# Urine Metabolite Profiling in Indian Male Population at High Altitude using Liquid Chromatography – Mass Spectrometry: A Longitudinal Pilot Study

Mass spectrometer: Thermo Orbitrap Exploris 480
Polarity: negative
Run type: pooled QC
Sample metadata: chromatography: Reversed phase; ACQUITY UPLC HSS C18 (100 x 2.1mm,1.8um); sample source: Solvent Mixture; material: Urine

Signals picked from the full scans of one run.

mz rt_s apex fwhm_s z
915.4553 424 4.5e6 4 -
374.1628 424 4.4e6 4 -
449.1073 424 4.1e6 4 -
387.1824 424 3.8e6 7 -
302.1056 424 3.7e6 6 -
518.2585 424 3.5e6 4 -
349.1854 424 3.3e6 16 -
406.1784 424 2.9e6 4 -
311.1125 424 2.8e6 7 -
221.0811 424 2.2e6 13 -
433.1523 424 1.8e6 13 -
217.0168 425 8.9e6 8 -
475.1956 425 8.9e6 10 1
389.2165 425 8.5e6 23 -
299.1489 425 7.7e6 9 -
799.3730 425 6.8e6 4 -
391.1595 425 5.4e6 5 -
375.0741 425 4.6e6 5 -
263.1278 425 2.7e6 5 -
525.2323 425 2.4e6 6 -
139.1124 425 1.9e6 5 -
165.0915 426 1.2e7 6 -
403.1957 426 8.8e6 21 1
725.2635 426 8.4e6 4 -
775.3370 426 7.9e6 5 -
705.2952 426 7.8e6 3 -
293.1496 426 5.2e6 5 -
401.2164 426 4.8e6 38 -
469.1697 426 2.9e6 11 -
489.2322 426 2.8e6 11 -
661.2151 426 2.3e6 8 -
336.1475 426 1.9e6 10 -
239.0916 427 1.4e7 5 -
327.1075 427 1.3e7 6 -
463.2533 427 1.0e7 5 1
211.0968 427 8.4e6 10 -
731.2569 427 7.7e6 4 -
437.1436 427 7.3e6 10 -
817.3850 427 6.4e6 7 -
729.2959 427 5.7e6 5 -
371.1698 427 5.1e6 5 -
629.3520 427 4.9e6 4 -
301.2009 427 4.2e6 6 -
727.2797 427 3.9e6 9 -
777.2977 427 2.6e6 7 -
378.2200 427 2.3e6 12 -
773.3214 427 2.0e6 8 -
803.3675 427 1.9e6 12 -
873.4092 427 1.8e6 7 -
359.1334 428 1.5e7 7 -
359.1698 428 8.4e6 6 -
266.0846 428 8.1e6 4 -
771.3428 428 6.3e6 5 -
167.1071 428 4.9e6 6 -
346.1316 428 4.2e6 8 -
402.1753 428 4.1e6 4 -
773.3021 428 3.5e6 5 -
285.0428 428 3.4e6 5 -
263.0043 428 2.7e6 5 -
569.1314 428 2.5e6 8 -
567.1158 428 2.3e6 8 -
390.2200 428 2.2e6 18 -
293.1384 428 2.1e6 5 -
816.3717 428 2.0e6 6 -
819.3627 428 1.9e6 12 -
553.1366 429 1.3e7 7 1
319.1387 429 1.2e7 4 -
397.1125 429 1.0e7 5 -
381.1363 429 8.0e6 4 -
295.1652 429 7.5e6 5 -
274.1108 429 7.0e6 6 -
533.2949 429 5.9e6 8 1
301.1646 429 5.4e6 8 -
626.3521 429 5.3e6 4 -
527.2844 429 4.0e6 12 -
725.2823 429 2.9e6 7 -
358.1314 429 2.7e6 5 -
418.1784 429 2.6e6 21 -
149.0603 429 2.3e6 8 -
257.1385 430 1.6e7 6 1
311.1489 430 1.2e7 6 -
525.2686 430 1.1e7 5 1
471.2218 430 9.8e6 6 -
473.2373 430 4.7e6 16 -
399.2009 430 3.0e6 20 -
435.2583 430 2.7e6 12 -
282.9907 430 2.5e6 13 -
867.3983 430 2.2e6 10 -
683.1994 430 2.2e6 5 -
360.1473 430 2.0e6 14 -
458.2096 430 1.9e6 14 -
585.1628 430 1.7e6 17 -
749.3030 431 1.3e7 4 -
283.1652 431 1.2e7 5 1
723.2668 431 1.1e7 4 -
309.1445 431 9.5e6 4 -
631.2047 431 6.0e6 4 -
675.2306 431 5.4e6 5 -
643.3678 431 5.2e6 5 -
673.2152 431 4.8e6 4 -
